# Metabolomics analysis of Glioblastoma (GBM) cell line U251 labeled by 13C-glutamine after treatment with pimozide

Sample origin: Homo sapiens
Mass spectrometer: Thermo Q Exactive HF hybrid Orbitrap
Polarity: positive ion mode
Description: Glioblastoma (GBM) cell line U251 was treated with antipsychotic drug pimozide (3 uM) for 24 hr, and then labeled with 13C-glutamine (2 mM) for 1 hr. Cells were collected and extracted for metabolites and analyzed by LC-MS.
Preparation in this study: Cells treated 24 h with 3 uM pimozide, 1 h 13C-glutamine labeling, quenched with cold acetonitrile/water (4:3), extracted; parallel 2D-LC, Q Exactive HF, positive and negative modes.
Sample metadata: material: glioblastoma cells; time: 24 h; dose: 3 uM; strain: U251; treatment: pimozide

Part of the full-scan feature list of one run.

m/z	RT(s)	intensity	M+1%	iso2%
109.065	284	2.4e5	-	-
137.096	284	2.4e5	-	-
171.101	284	2.3e5	-	-
125.060	284	2.2e5	-	-
444.243	284	2.0e5	36	-
662.358	284	2.0e5	39	-
250.128	284	1.9e5	-	-
90.055	284	1.8e5	-	-
590.296	284	1.7e5	-	-
204.105	284	1.0e6	-	-
710.376	284	8.5e5	30	-
115.075	284	5.0e5	-	-
768.419	284	4.9e5	37	-
722.376	284	4.7e5	33	-
95.085	284	3.2e5	-	-
206.048	284	3.0e5	-	-
724.393	284	3.0e5	29	-
141.091	284	3.0e5	-	-
780.419	284	2.7e5	40	-
131.070	284	2.7e5	-	-
153.091	284	2.5e5	-	-
518.280	284	2.3e5	40	-
155.106	284	2.2e5	-	-
164.037	284	2.1e5	-	-
121.101	284	2.0e5	-	-
400.280	284	2.0e5	-	-
165.091	284	2.0e5	-	-
715.330	284	2.0e5	-	-
364.196	284	1.9e5	-	-
773.371	284	1.9e5	-	-
342.263	284	1.8e5	-	-
486.240	284	1.8e5	-	-
668.369	284	1.8e5	-	-
752.552	284	1.7e5	43	-
750.536	284	2.0e5	46	-
724.523	284	1.7e5	48	-
405.179	284	7.2e5	16	-
766.532	284	2.9e5	46	-
109.101	284	2.3e5	-	-
312.166	284	1.8e5	-	-
208.046	284	4.2e5	-	-
340.196	284	3.9e5	-	-
572.333	284	3.2e5	39	-
784.413	284	2.8e5	30	-
768.545	284	2.3e5	50	-
796.412	284	1.7e5	-	-
550.351	285	3.4e5	33	-
744.551	285	2.2e5	46	-
524.337	285	2.9e5	26	-
334.185	285	2.4e5	-	-
205.064	285	6.5e5	9	-
701.556	285	5.6e5	46	-
522.322	285	2.0e5	29	-
428.248	285	2.1e5	-	-
278.159	285	3.7e5	-	-
246.169	285	2.6e5	-	-
675.539	286	4.5e5	39	11
61.040	286	7.0e5	-	-
176.074	286	2.9e5	-	-
331.204	286	8.6e5	26	-
136.062	286	4.7e5	-	-
434.338	286	2.7e5	33	-
436.354	286	1.8e5	-	-
359.167	287	1.7e5	-	-
477.230	287	1.9e5	-	-
194.048	288	3.2e5	-	-
419.190	288	2.7e5	-	-
98.984	288	1.9e5	-	-
296.257	288	3.4e5	-	-
508.376	288	4.7e5	37	-
432.280	288	2.0e5	-	-
506.359	288	4.2e5	-	-
493.147	288	2.9e5	-	-
469.196	288	2.6e5	-	-
90.055	288	8.5e5	-	-
278.172	288	7.1e5	-	-
98.024	288	5.0e5	-	-
174.112	288	3.9e5	-	-
572.368	288	2.9e5	-	-
344.057	288	2.8e5	-	-
149.023	289	3.7e5	-	-
219.195	289	3.3e5	-	-
160.096	289	1.8e5	-	-
388.253	289	3.1e5	-	-
483.191	289	8.0e5	19	-
480.344	289	7.3e5	-	-
544.338	289	4.9e5	-	-
336.201	289	4.7e5	-	-
124.075	289	3.2e5	-	-
172.133	289	3.0e5	-	-
137.096	289	2.3e5	-	-
195.122	289	2.5e5	-	-
139.050	290	3.0e5	-	-
186.034	290	2.2e5	-	-
344.226	290	2.2e5	-	-
151.096	290	2.2e5	-	-
550.386	290	1.0e6	32	16
250.093	290	8.9e5	-	-
548.371	290	2.5e5	37	-
304.167	290	2.2e5	-	-
84.044	290	1.7e5	-	-
546.354	290	3.7e5	-	-
536.371	290	2.0e5	31	-
121.039	290	2.7e5	-	-
510.391	291	5.9e5	33	-
344.181	291	1.7e5	36	-
558.316	291	3.6e5	29	-
510.353	292	3.4e5	31	-
520.338	292	2.7e5	34	-
508.375	292	5.5e5	30	-
530.287	292	4.6e5	29	12
282.279	292	3.5e5	24	-
554.283	292	2.0e5	31	-
300.289	292	1.0e6	20	-
176.074	292	8.3e5	8	5
518.322	292	4.0e5	-	-
282.119	292	5.1e5	-	-
482.359	292	1.1e6	28	6
494.324	292	1.0e6	28	-
302.305	292	1.9e5	-	-
492.310	293	1.7e5	28	-
254.102	294	5.3e5	13	-
468.308	294	5.3e5	26	-
276.084	294	1.7e5	-	-
339.288	294	1.9e5	26	-
232.154	295	1.1e6	12	-
158.081	295	3.6e5	-	-
234.160	295	3.4e5	-	-
511.302	295	4.9e5	41	14
169.058	295	4.5e5	-	-
147.076	296	5.6e5	-	-
129.066	296	4.3e5	-	-
210.098	296	6.4e5	-	-
232.080	297	6.5e5	-	-
193.072	297	2.2e5	-	-
485.285	297	2.0e5	-	-
253.113	297	6.2e5	9	-
359.191	297	4.0e5	24	-
381.172	297	2.0e5	-	-
200.091	298	1.0e6	9	-
240.084	298	6.0e5	10	-
466.328	298	2.8e5	28	-
172.097	298	1.9e5	-	-
206.102	299	2.3e5	-	-
218.102	299	2.6e5	-	-
464.314	299	2.0e5	24	-
247.053	300	2.7e5	-	-
438.297	301	3.8e5	27	-
152.107	301	2.3e5	-	-
188.128	302	2.0e5	-	-
88.058	302	1.7e5	-	-
482.323	303	8.7e5	29	-
502.292	303	2.5e5	33	-
130.050	303	3.6e5	-	-
480.308	303	8.0e5	30	-
357.151	303	2.5e5	-	-
359.167	303	2.1e5	19	-
283.115	304	2.6e5	-	-
415.192	304	1.7e5	-	-
377.144	304	2.0e5	24	-
454.293	305	2.1e5	28	-
240.101	305	2.4e5	-	-
103.131	307	1.7e5	-	-
162.075	308	3.8e5	-	-
348.200	308	1.8e5	-	-
354.211	308	2.7e5	-	-
366.211	308	2.1e5	-	-
338.217	308	1.8e5	23	-
278.159	308	3.4e5	-	-
312.130	308	4.0e5	-	-
132.076	308	4.0e5	-	-
118.122	308	3.7e5	-	-
322.185	308	2.0e5	25	-
292.175	309	2.9e5	20	-
166.072	309	2.0e5	-	-
354.133	309	1.2e6	10	5
290.159	309	2.9e5	-	-
170.117	309	2.0e5	-	-
280.175	309	1.9e5	22	-
109.101	309	2.0e5	-	-
88.112	309	8.7e5	-	-
185.164	309	6.1e5	-	-
155.106	309	1.9e5	-	-
152.093	309	2.8e5	-	-
306.190	309	2.1e5	-	-
107.967	309	2.0e5	-	-
133.060	310	8.1e5	6	-
115.050	310	3.0e5	-	-
155.042	311	6.2e5	-	-
96.044	311	4.5e5	-	-
126.066	312	4.4e5	-	-
267.097	312	1.9e5	-	-
287.089	312	2.0e5	-	-
267.120	312	1.7e5	-	-
285.130	312	3.1e5	15	-
269.136	312	2.2e5	-	-
122.096	315	1.0e6	-	-
138.091	315	6.2e5	-	-
173.984	315	3.9e5	-	-
192.069	317	7.4e5	11	-
